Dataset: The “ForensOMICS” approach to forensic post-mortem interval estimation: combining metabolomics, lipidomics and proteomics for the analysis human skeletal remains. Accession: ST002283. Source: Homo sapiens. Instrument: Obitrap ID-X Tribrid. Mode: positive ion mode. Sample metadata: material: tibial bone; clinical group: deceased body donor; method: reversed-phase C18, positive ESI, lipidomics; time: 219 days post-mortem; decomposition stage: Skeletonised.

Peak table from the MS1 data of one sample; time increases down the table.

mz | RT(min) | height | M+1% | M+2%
727.527 | 5.65 | 2.1e5 | - | -
519.711 | 5.65 | 2.0e5 | - | -
686.504 | 5.65 | 1.9e5 | - | -
642.111 | 5.65 | 1.8e5 | 138 | -
848.591 | 5.65 | 1.6e5 | - | -
1037.772 | 5.66 | 3.6e5 | - | -
598.488 | 5.66 | 2.9e5 | - | -
773.616 | 5.66 | 2.9e5 | - | -
598.451 | 5.66 | 2.6e5 | - | -
806.572 | 5.66 | 2.1e5 | - | -
550.920 | 5.66 | 2.0e5 | - | -
1033.672 | 5.66 | 1.9e5 | - | -
880.613 | 5.67 | 3.1e5 | - | -
466.410 | 5.68 | 8.2e5 | - | -
576.465 | 5.68 | 5.0e5 | 37 | -
778.546 | 5.68 | 4.8e5 | - | -
506.456 | 5.68 | 4.2e5 | 40 | -
568.734 | 5.68 | 4.0e5 | - | -
651.455 | 5.68 | 3.9e5 | - | -
531.407 | 5.68 | 3.9e5 | 51 | -
1081.799 | 5.68 | 3.7e5 | - | -
1052.765 | 5.68 | 3.6e5 | - | -
383.331 | 5.68 | 3.6e5 | 40 | -
497.424 | 5.68 | 3.6e5 | - | -
524.467 | 5.68 | 3.5e5 | 37 | -
1125.825 | 5.68 | 3.4e5 | - | -
554.425 | 5.68 | 3.4e5 | - | -
585.476 | 5.68 | 3.2e5 | - | -
423.387 | 5.68 | 3.1e5 | - | -
713.008 | 5.68 | 3.1e5 | - | -
627.101 | 5.68 | 2.8e5 | - | -
409.372 | 5.68 | 2.5e5 | - | -
695.480 | 5.68 | 2.2e5 | - | -
546.449 | 5.68 | 2.1e5 | - | -
757.035 | 5.68 | 2.1e5 | - | -
578.746 | 5.68 | 1.8e5 | - | -
708.488 | 5.68 | 1.7e5 | - | -
1169.851 | 5.69 | 4.0e5 | - | -
677.559 | 5.69 | 1.9e5 | - | -
544.493 | 5.73 | 3.3e5 | 42 | -
1124.821 | 5.74 | 5.7e5 | - | -
612.427 | 5.74 | 3.4e5 | - | -
702.500 | 5.74 | 3.2e5 | - | -
511.440 | 5.74 | 2.4e5 | - | -
864.623 | 5.74 | 2.2e5 | - | -
1170.854 | 5.74 | 2.2e5 | - | -
909.621 | 5.74 | 2.0e5 | - | -
968.165 | 5.74 | 1.9e5 | - | -
906.698 | 5.74 | 1.6e5 | - | -
740.037 | 5.76 | 1.9e5 | - | -
602.472 | 5.76 | 1.9e5 | - | -
550.920 | 5.76 | 1.7e5 | - | -
901.624 | 5.78 | 6.4e5 | - | -
843.582 | 5.78 | 6.0e5 | - | -
580.429 | 5.78 | 5.7e5 | - | -
832.634 | 5.78 | 5.0e5 | - | -
820.598 | 5.78 | 4.9e5 | - | -
554.462 | 5.78 | 4.8e5 | - | -
470.350 | 5.78 | 4.5e5 | - | -
622.438 | 5.78 | 4.3e5 | - | -
576.411 | 5.78 | 4.3e5 | - | -
1140.816 | 5.78 | 3.9e5 | - | -
597.750 | 5.78 | 3.8e5 | - | -
423.388 | 5.78 | 3.3e5 | - | -
835.619 | 5.78 | 2.7e5 | - | -
805.572 | 5.78 | 2.7e5 | - | -
598.452 | 5.78 | 2.6e5 | - | -
489.394 | 5.78 | 2.6e5 | - | -
564.071 | 5.78 | 2.5e5 | - | -
877.663 | 5.78 | 2.4e5 | - | -
965.716 | 5.78 | 2.4e5 | - | -
621.440 | 5.78 | 2.2e5 | - | -
651.483 | 5.78 | 2.1e5 | - | -
556.529 | 5.78 | 2.1e5 | - | -
531.386 | 5.78 | 2.1e5 | - | -
823.074 | 5.78 | 2.1e5 | - | -
967.661 | 5.78 | 2.0e5 | - | -
718.024 | 5.78 | 2.0e5 | - | -
535.519 | 5.78 | 1.8e5 | - | -
989.677 | 5.78 | 1.7e5 | - | -
636.445 | 5.79 | 4.7e5 | - | -
653.509 | 5.79 | 3.9e5 | 46 | -
666.130 | 5.79 | 3.7e5 | - | -
946.152 | 5.79 | 2.7e5 | - | -
597.519 | 5.79 | 2.0e5 | - | -
779.048 | 5.79 | 1.9e5 | - | -
671.462 | 5.79 | 1.7e5 | - | -
882.613 | 5.81 | 4.6e5 | - | -
883.616 | 5.84 | 2.4e5 | - | -
782.568 | 5.91 | 4.9e5 | 51 | -
708.541 | 5.91 | 3.6e5 | 51 | -
805.571 | 5.95 | 2.3e5 | - | -
441.329 | 5.95 | 2.1e5 | - | -
656.453 | 5.95 | 2.0e5 | - | -
609.487 | 5.95 | 1.7e5 | - | -
903.128 | 5.95 | 1.7e5 | - | -
932.135 | 5.95 | 1.7e5 | - | -
858.600 | 5.97 | 5.6e5 | 61 | -
878.639 | 5.97 | 4.8e5 | - | -
880.613 | 5.97 | 4.7e5 | - | -
728.587 | 5.97 | 4.3e5 | - | -
554.462 | 5.97 | 4.1e5 | - | -
815.076 | 5.97 | 3.0e5 | - | -
598.488 | 5.97 | 2.7e5 | - | -
612.468 | 5.97 | 2.4e5 | - | -
612.503 | 5.97 | 2.3e5 | 35 | -
804.566 | 5.97 | 2.2e5 | - | -
642.514 | 5.97 | 2.1e5 | - | -
674.500 | 5.97 | 2.0e5 | - | -
586.450 | 5.97 | 1.9e5 | - | -
849.597 | 5.97 | 1.8e5 | - | -
463.343 | 5.97 | 1.8e5 | - | -
461.363 | 5.97 | 1.8e5 | - | -
906.697 | 5.97 | 1.7e5 | - | -
888.612 | 5.97 | 1.6e5 | - | -
513.888 | 5.98 | 7.3e5 | - | -
607.429 | 5.98 | 6.5e5 | - | -
672.556 | 5.98 | 6.2e5 | 43 | -
1037.773 | 5.98 | 5.7e5 | - | -
578.413 | 5.98 | 5.5e5 | - | -
553.724 | 5.98 | 5.5e5 | - | -
549.062 | 5.98 | 5.4e5 | - | -
570.420 | 5.98 | 5.4e5 | - | -
806.672 | 5.98 | 5.2e5 | 67 | -
593.087 | 5.98 | 4.8e5 | - | -
665.796 | 5.98 | 4.5e5 | - | -
497.424 | 5.98 | 4.5e5 | 36 | -
716.551 | 5.98 | 4.4e5 | - | -
793.063 | 5.98 | 4.0e5 | - | -
492.363 | 5.98 | 3.9e5 | - | -
658.474 | 5.98 | 3.9e5 | - | -
1140.816 | 5.98 | 3.8e5 | 70 | -
466.374 | 5.98 | 3.6e5 | - | -
448.337 | 5.98 | 3.4e5 | - | -
480.426 | 5.98 | 3.3e5 | - | -
436.400 | 5.98 | 3.2e5 | - | -
922.666 | 5.98 | 3.2e5 | - | -
510.033 | 5.98 | 3.1e5 | - | -
453.398 | 5.98 | 3.1e5 | - | -
945.650 | 5.98 | 3.1e5 | 56 | -
395.356 | 5.98 | 3.1e5 | - | -
661.486 | 5.98 | 3.0e5 | - | -
392.337 | 5.98 | 3.0e5 | - | -
778.641 | 5.98 | 3.0e5 | 51 | -
761.546 | 5.98 | 2.9e5 | 63 | -
524.452 | 5.98 | 2.6e5 | - | -
1097.794 | 5.98 | 2.6e5 | - | -
744.552 | 5.98 | 2.5e5 | 47 | -
695.510 | 5.98 | 2.5e5 | 106 | -
706.537 | 5.98 | 2.3e5 | - | -
450.379 | 5.98 | 2.2e5 | - | -
666.466 | 5.98 | 2.2e5 | - | -
730.529 | 5.98 | 2.2e5 | - | -
1157.849 | 5.98 | 2.2e5 | 57 | -
467.377 | 5.98 | 2.1e5 | - | -
608.097 | 5.98 | 2.1e5 | - | -
1138.806 | 5.98 | 2.0e5 | - | -
646.500 | 5.98 | 2.0e5 | - | -
680.805 | 5.98 | 2.0e5 | - | -
1160.789 | 5.98 | 2.0e5 | 72 | -
485.356 | 5.98 | 2.0e5 | - | -
740.542 | 5.98 | 2.0e5 | - | -
533.387 | 5.98 | 1.9e5 | - | -
453.361 | 5.98 | 1.9e5 | - | -
667.561 | 5.98 | 1.9e5 | 54 | -
1183.864 | 5.98 | 1.8e5 | - | -
968.164 | 5.98 | 1.7e5 | - | -
752.514 | 5.98 | 1.7e5 | - | -
790.549 | 5.98 | 1.7e5 | - | -
718.024 | 5.98 | 1.6e5 | - | -
583.576 | 5.99 | 1.7e5 | - | -
709.580 | 6.01 | 2.3e5 | - | -
578.746 | 6.05 | 1.9e5 | - | -
592.419 | 6.06 | 8.0e5 | - | -
491.374 | 6.06 | 7.6e5 | 58 | -
510.436 | 6.06 | 7.5e5 | - | -
602.442 | 6.06 | 6.0e5 | - | -
708.576 | 6.06 | 5.2e5 | - | -
636.779 | 6.06 | 4.7e5 | - | -
764.624 | 6.06 | 4.6e5 | 75 | -
598.085 | 6.06 | 4.3e5 | - | -
993.747 | 6.06 | 4.1e5 | - | -
673.494 | 6.06 | 3.9e5 | - | -
1052.764 | 6.06 | 3.7e5 | - | -
432.280 | 6.06 | 3.5e5 | - | -
598.452 | 6.06 | 3.3e5 | - | -
612.426 | 6.06 | 3.2e5 | 89 | -
524.415 | 6.06 | 3.2e5 | - | -
700.556 | 6.06 | 3.2e5 | 52 | -
760.577 | 6.06 | 3.0e5 | - | -
965.716 | 6.06 | 3.0e5 | - | -
741.548 | 6.06 | 2.5e5 | - | -
651.789 | 6.06 | 2.0e5 | - | -
475.498 | 6.06 | 1.9e5 | - | -
771.551 | 6.06 | 1.8e5 | - | -
528.906 | 6.06 | 1.8e5 | - | -
607.457 | 6.06 | 1.6e5 | 104 | -
672.525 | 6.07 | 7.7e5 | - | -
676.490 | 6.07 | 7.3e5 | 46 | -
727.024 | 6.07 | 7.0e5 | - | -
622.104 | 6.07 | 6.8e5 | 58 | -
705.011 | 6.07 | 6.4e5 | - | -
682.998 | 6.07 | 6.0e5 | - | -
638.972 | 6.07 | 5.8e5 | - | -
436.363 | 6.07 | 5.5e5 | 29 | -
888.110 | 6.07 | 5.4e5 | - | -
1081.799 | 6.07 | 5.2e5 | - | -
660.518 | 6.07 | 5.1e5 | - | -
629.467 | 6.07 | 5.0e5 | - | -
717.520 | 6.07 | 4.9e5 | - | -
865.594 | 6.07 | 4.9e5 | 47 | -
902.626 | 6.07 | 4.6e5 | - | -
620.436 | 6.07 | 4.2e5 | 39 | 94
779.048 | 6.07 | 4.0e5 | - | -
509.698 | 6.07 | 3.9e5 | 65 | -
804.600 | 6.07 | 3.6e5 | - | -
837.089 | 6.07 | 3.6e5 | - | -
735.022 | 6.07 | 3.5e5 | - | -
583.409 | 6.07 | 3.5e5 | - | -
766.639 | 6.07 | 3.4e5 | - | -
554.425 | 6.07 | 3.3e5 | - | -
596.509 | 6.07 | 3.3e5 | - | -
642.111 | 6.07 | 3.3e5 | - | -
757.034 | 6.07 | 3.2e5 | - | -
512.518 | 6.07 | 3.1e5 | - | -
833.637 | 6.07 | 3.1e5 | - | -
450.410 | 6.07 | 3.0e5 | - | -
524.451 | 6.07 | 3.0e5 | - | -
910.122 | 6.07 | 2.9e5 | - | -
514.391 | 6.07 | 2.9e5 | - | -
569.068 | 6.07 | 2.9e5 | - | -
789.611 | 6.07 | 2.7e5 | - | -
561.534 | 6.07 | 2.7e5 | 54 | -
378.321 | 6.07 | 2.5e5 | - | -
365.346 | 6.07 | 2.3e5 | - | -
572.933 | 6.07 | 2.2e5 | - | -
566.477 | 6.07 | 2.2e5 | - | -
1185.848 | 6.07 | 2.1e5 | - | -
931.634 | 6.07 | 2.1e5 | - | -
391.342 | 6.07 | 2.0e5 | - | -
534.720 | 6.07 | 2.0e5 | - | -
729.590 | 6.07 | 1.9e5 | - | -
550.920 | 6.07 | 1.9e5 | - | -
926.706 | 6.07 | 1.8e5 | - | -
908.648 | 6.07 | 1.8e5 | - | -
1095.706 | 6.07 | 1.8e5 | - | -
748.600 | 6.07 | 1.8e5 | - | -
745.585 | 6.07 | 1.7e5 | - | -
484.411 | 6.07 | 1.7e5 | - | -
739.535 | 6.09 | 2.3e5 | 71 | -
705.513 | 6.10 | 1.8e5 | - | -
564.534 | 6.11 | 7.1e5 | 41 | -
835.618 | 6.11 | 2.2e5 | - | -
881.115 | 6.11 | 2.0e5 | - | -
582.545 | 6.12 | 2.6e5 | 41 | -
537.487 | 6.12 | 2.1e5 | - | -
528.498 | 6.12 | 1.8e5 | - | -
690.530 | 6.13 | 3.0e5 | - | -
395.331 | 6.15 | 2.2e5 | - | -
901.623 | 6.16 | 5.9e5 | - | -
702.500 | 6.16 | 3.7e5 | - | -
641.777 | 6.16 | 2.5e5 | - | -
519.451 | 6.16 | 2.5e5 | - | -
1061.724 | 6.16 | 2.0e5 | 60 | -
629.972 | 6.16 | 1.8e5 | 88 | -
463.343 | 6.16 | 1.7e5 | - | -
628.613 | 6.17 | 2.5e5 | - | -
611.535 | 6.18 | 3.2e5 | - | -
624.956 | 6.18 | 2.7e5 | - | -
378.331 | 6.18 | 2.0e5 | - | -
951.279 | 6.18 | 2.0e5 | - | -
727.525 | 6.18 | 1.9e5 | - | -
854.573 | 6.18 | 1.9e5 | - | -
632.608 | 6.19 | 2.2e5 | - | -
617.597 | 6.19 | 1.9e5 | - | -
496.472 | 6.20 | 2.4e5 | - | -
587.550 | 6.21 | 2.8e5 | 42 | -
909.621 | 6.22 | 2.2e5 | - | -
478.462 | 6.22 | 2.1e5 | - | -
628.586 | 6.24 | 2.1e5 | - | -
656.786 | 6.24 | 2.0e5 | - | -
583.528 | 6.25 | 1.8e5 | - | -
519.042 | 6.26 | 6.5e5 | - | -
539.718 | 6.26 | 3.3e5 | - | -
763.620 | 6.26 | 2.5e5 | - | -
583.744 | 6.26 | 2.4e5 | - | -
504.367 | 6.26 | 1.9e5 | - | -
752.514 | 6.26 | 1.8e5 | - | -
849.597 | 6.26 | 1.7e5 | - | -
629.589 | 6.26 | 1.6e5 | - | -
744.259 | 6.29 | 6.6e5 | 72 | 34
772.290 | 6.29 | 1.8e5 | - | -
783.596 | 6.30 | 4.2e5 | 60 | -
752.624 | 6.30 | 3.4e5 | 53 | -
696.576 | 6.30 | 3.3e5 | 36 | -
368.389 | 6.30 | 3.0e5 | - | -
676.490 | 6.30 | 2.2e5 | - | -
683.500 | 6.30 | 1.8e5 | - | -
730.571 | 6.31 | 1.9e5 | - | -
1109.722 | 6.31 | 1.8e5 | 77 | -
834.702 | 6.31 | 1.8e5 | - | -
735.598 | 6.32 | 2.2e5 | 50 | -
711.560 | 6.32 | 1.8e5 | - | -
750.547 | 6.34 | 3.9e5 | 41 | -
729.569 | 6.35 | 5.0e5 | - | -
710.556 | 6.35 | 3.0e5 | - | -
664.490 | 6.36 | 8.1e5 | 31 | -
470.852 | 6.36 | 2.3e5 | - | -
546.430 | 6.36 | 2.2e5 | - | -
608.097 | 6.36 | 1.7e5 | - | -
656.529 | 6.38 | 6.1e5 | 23 | -
862.623 | 6.38 | 2.6e5 | - | -
901.582 | 6.38 | 2.3e5 | - | -
672.552 | 6.38 | 2.2e5 | - | -
445.379 | 6.38 | 4.2e5 | 31 | -
528.498 | 6.38 | 1.9e5 | - | -
677.506 | 6.40 | 2.4e5 | - | -
698.513 | 6.40 | 1.7e5 | - | -
760.199 | 6.43 | 7.9e5 | 74 | 60
902.125 | 6.43 | 7.5e5 | - | -
749.037 | 6.43 | 7.0e5 | 49 | -
788.230 | 6.43 | 6.8e5 | 64 | 45
766.558 | 6.43 | 6.4e5 | 49 | -
924.138 | 6.43 | 5.7e5 | 62 | -
817.643 | 6.43 | 5.6e5 | - | -
822.571 | 6.43 | 5.3e5 | - | -
733.552 | 6.43 | 5.1e5 | - | -
760.540 | 6.43 | 4.9e5 | - | -
921.689 | 6.43 | 4.3e5 | - | -
1082.801 | 6.43 | 3.8e5 | - | -
542.513 | 6.43 | 3.8e5 | 55 | -
804.604 | 6.43 | 3.7e5 | - | -
613.565 | 6.43 | 3.7e5 | 29 | -
721.584 | 6.43 | 3.6e5 | - | -
1029.727 | 6.43 | 3.6e5 | 45 | -
832.687 | 6.43 | 3.3e5 | - | -
990.178 | 6.43 | 3.2e5 | - | -
686.504 | 6.43 | 2.9e5 | - | -
717.554 | 6.43 | 2.9e5 | - | -
718.526 | 6.43 | 2.8e5 | - | -
793.575 | 6.43 | 2.8e5 | - | -
805.571 | 6.43 | 2.7e5 | - | -
685.563 | 6.43 | 2.5e5 | - | -
531.386 | 6.43 | 2.5e5 | - | -
487.360 | 6.43 | 2.5e5 | - | -
968.665 | 6.43 | 2.4e5 | - | -
674.536 | 6.43 | 2.4e5 | - | -
1171.860 | 6.43 | 2.1e5 | - | -
682.573 | 6.43 | 2.1e5 | - | -
578.746 | 6.43 | 2.0e5 | - | -
658.624 | 6.43 | 2.0e5 | - | -
848.591 | 6.43 | 1.9e5 | - | -
748.567 | 6.43 | 1.8e5 | - | -
565.537 | 6.43 | 1.8e5 | - | -
578.520 | 6.43 | 1.7e5 | - | -
704.548 | 6.46 | 2.5e5 | - | -
782.567 | 6.47 | 2.5e5 | - | -
691.507 | 6.47 | 1.7e5 | - | -
1192.799 | 6.48 | 5.0e5 | 82 | -
577.518 | 6.48 | 2.3e5 | - | -
868.589 | 6.48 | 1.9e5 | - | -
1170.854 | 6.49 | 1.8e5 | - | -
848.718 | 6.51 | 5.3e5 | 47 | -
834.702 | 6.51 | 2.3e5 | - | -
797.611 | 6.52 | 7.3e5 | 53 | 19
676.489 | 6.52 | 3.4e5 | - | -
411.362 | 6.52 | 2.8e5 | - | -
510.033 | 6.53 | 3.1e5 | - | -
693.553 | 6.53 | 1.9e5 | - | -
888.611 | 6.54 | 2.2e5 | - | -
766.640 | 6.55 | 5.9e5 | 52 | -
724.505 | 6.55 | 5.4e5 | - | -
702.502 | 6.55 | 4.6e5 | - | -
749.614 | 6.55 | 4.2e5 | 51 | -
674.655 | 6.55 | 2.0e5 | - | -
821.603 | 6.55 | 1.9e5 | - | -
970.768 | 6.55 | 1.9e5 | - | -
910.642 | 6.55 | 1.9e5 | - | -
990.178 | 6.55 | 1.8e5 | - | -
683.499 | 6.55 | 1.8e5 | - | -
801.061 | 6.55 | 1.7e5 | - | -
583.744 | 6.57 | 1.8e5 | - | -
700.233 | 6.59 | 3.7e5 | 68 | 64
384.296 | 6.60 | 1.8e5 | - | -
601.602 | 6.61 | 3.6e5 | 47 | -
733.584 | 6.61 | 3.3e5 | 37 | -
624.956 | 6.61 | 3.0e5 | - | -
727.526 | 6.61 | 1.8e5 | - | -
728.264 | 6.61 | 1.8e5 | 49 | -
847.705 | 6.61 | 1.7e5 | - | -
461.364 | 6.61 | 1.7e5 | - | -
607.763 | 6.62 | 3.7e5 | - | -
783.563 | 6.62 | 2.3e5 | - | -
514.391 | 6.62 | 2.2e5 | - | -
862.670 | 6.62 | 1.9e5 | - | -
946.652 | 6.62 | 1.8e5 | - | -
663.484 | 6.62 | 1.8e5 | - | -
856.588 | 6.62 | 1.6e5 | - | -
378.330 | 6.63 | 1.9e5 | - | -
693.613 | 6.65 | 1.8e5 | 68 | -
